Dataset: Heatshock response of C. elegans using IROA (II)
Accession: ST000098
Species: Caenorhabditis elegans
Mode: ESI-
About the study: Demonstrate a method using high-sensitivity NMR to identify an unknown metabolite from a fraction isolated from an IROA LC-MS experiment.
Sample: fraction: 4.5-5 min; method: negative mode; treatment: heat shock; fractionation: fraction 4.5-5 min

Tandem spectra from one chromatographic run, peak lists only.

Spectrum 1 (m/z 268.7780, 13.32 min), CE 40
126.905:999 268.778:208

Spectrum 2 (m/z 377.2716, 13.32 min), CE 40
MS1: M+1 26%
78.959:999 61.988:522 333.263:182 163.931:128 58.993:127 129.000:127 221.811:126 199.037:119 66.893:111 59.014:105

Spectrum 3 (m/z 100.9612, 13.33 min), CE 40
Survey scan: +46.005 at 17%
100.961:999 98.972:116 78.966:29 99.009:21 98.908:21 57.034:19 61.988:15

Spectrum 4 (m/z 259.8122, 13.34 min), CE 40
126.905:999 259.812:222

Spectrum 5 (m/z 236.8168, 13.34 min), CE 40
126.905:999 236.817:383 234.818:77 121.029:43

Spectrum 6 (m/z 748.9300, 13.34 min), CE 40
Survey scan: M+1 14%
84.991:999 78.959:492 250.975:393 184.984:340 282.251:234 283.255:195 281.246:152 142.018:149 284.262:132 285.271:106 140.011:100 141.015:53

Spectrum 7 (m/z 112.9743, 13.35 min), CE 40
68.996:999

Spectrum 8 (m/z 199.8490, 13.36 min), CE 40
57.975:999 139.113:81

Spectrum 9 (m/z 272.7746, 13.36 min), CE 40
126.905:999 270.777:219 272.776:189

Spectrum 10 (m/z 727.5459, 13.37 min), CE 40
279.232:999 280.236:440 281.248:393 78.959:260 140.011:146 282.251:122

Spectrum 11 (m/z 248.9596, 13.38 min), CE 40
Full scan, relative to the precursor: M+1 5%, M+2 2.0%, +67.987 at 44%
112.986:999 68.996:58 154.973:48

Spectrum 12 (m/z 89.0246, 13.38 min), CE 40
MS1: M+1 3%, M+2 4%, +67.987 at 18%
89.025:999 80.314:24 62.695:21 57.573:21

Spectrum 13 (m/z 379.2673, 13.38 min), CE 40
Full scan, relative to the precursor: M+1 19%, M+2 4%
78.959:999 61.988:646 96.960:320 149.195:182 135.127:160

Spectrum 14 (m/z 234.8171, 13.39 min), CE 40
126.905:999 233.154:377 234.817:287

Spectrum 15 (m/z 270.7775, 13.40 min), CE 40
126.905:999 270.777:287 268.778:72

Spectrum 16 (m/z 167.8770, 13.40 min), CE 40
167.877:999 125.096:48 97.066:42 153.006:34 57.975:27 125.061:21 71.050:18

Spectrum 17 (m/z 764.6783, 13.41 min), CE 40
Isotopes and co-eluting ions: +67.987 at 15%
78.959:999 295.286:796 296.290:763 297.294:568 294.282:449 142.018:418 298.305:209 293.279:194 140.012:154 299.309:151 141.015:125 200.955:101 112.986:60 134.987:52 281.248:50 283.287:49

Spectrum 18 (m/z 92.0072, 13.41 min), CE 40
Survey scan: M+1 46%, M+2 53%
65.014:999 58.178:873 84.519:811 56.242:784 54.013:776 70.636:769 77.874:767

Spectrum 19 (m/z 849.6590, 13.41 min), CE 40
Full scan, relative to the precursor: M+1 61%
78.959:999 168.043:532 169.046:115

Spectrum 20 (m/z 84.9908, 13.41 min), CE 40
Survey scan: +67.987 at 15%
84.991:999 83.025:443 52.909:196

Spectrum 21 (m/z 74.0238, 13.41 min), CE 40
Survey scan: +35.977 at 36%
74.024:999 56.013:44 72.017:43 50.382:17

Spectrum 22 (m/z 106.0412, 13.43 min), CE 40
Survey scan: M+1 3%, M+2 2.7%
65.014:999 90.670:201 75.000:199 67.733:195 103.548:193 61.255:190

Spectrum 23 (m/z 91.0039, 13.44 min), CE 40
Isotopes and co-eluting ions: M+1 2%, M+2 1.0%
89.025:999 58.026:75

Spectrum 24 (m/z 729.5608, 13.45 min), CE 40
279.232:999 280.235:809 281.245:640 78.959:408 282.251:333 140.011:281 283.255:107 267.231:67

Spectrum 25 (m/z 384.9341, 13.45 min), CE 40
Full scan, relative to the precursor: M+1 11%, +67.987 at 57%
112.986:999

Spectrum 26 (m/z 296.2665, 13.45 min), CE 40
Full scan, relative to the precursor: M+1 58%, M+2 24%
296.266:999 96.961:136 68.998:61 121.124:34 175.177:34 118.055:33 89.867:30

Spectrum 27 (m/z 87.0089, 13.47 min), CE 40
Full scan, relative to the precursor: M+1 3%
87.009:999 74.122:183 77.485:171 69.845:166 84.971:166 70.143:152 50.630:136

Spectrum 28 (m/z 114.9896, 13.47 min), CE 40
68.996:999 112.986:53 113.003:42

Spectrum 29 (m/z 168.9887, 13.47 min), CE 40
97.066:999 153.006:793 85.030:790 100.968:668 59.898:646 100.961:631 78.959:511

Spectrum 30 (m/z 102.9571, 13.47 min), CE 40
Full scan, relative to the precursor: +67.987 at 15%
100.961:999 99.926:150 61.988:89 57.034:45

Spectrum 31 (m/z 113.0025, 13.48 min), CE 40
68.996:999 113.003:60 84.991:41

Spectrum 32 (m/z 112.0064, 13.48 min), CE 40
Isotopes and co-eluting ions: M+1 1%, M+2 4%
68.996:999

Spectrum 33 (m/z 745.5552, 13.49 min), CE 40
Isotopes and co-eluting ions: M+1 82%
281.248:999 282.251:724 283.262:482 78.959:470 284.267:309 140.011:230 285.270:102 280.234:74 142.018:64 196.037:53 269.248:49 152.995:48 295.264:43

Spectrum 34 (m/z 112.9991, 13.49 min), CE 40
68.996:999

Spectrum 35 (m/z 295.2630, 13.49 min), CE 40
295.263:999 57.975:297 96.961:130 267.835:36 66.093:36 59.972:35 59.938:29

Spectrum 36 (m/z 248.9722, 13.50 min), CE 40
112.986:999 248.973:788 154.974:74 68.996:51

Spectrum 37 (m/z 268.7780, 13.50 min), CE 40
126.905:999 268.778:204

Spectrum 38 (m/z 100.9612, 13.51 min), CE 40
100.961:999 98.973:80 78.966:53 71.014:19 99.009:15 94.023:15 61.988:12 71.888:11 67.004:10

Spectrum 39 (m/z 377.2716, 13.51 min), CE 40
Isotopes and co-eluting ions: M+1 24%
78.959:999 61.988:601 220.998:192 311.098:189 234.262:188 96.970:184 159.975:182 86.077:159

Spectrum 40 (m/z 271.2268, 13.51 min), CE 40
126.905:999 59.014:62

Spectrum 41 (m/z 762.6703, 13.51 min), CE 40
78.959:999 295.286:798 296.289:643 294.282:629 293.279:468 142.018:380 297.295:339 292.277:193 140.011:169 298.304:143 141.015:87 291.273:78 152.995:77 283.255:72 299.309:66 112.986:60 283.285:51
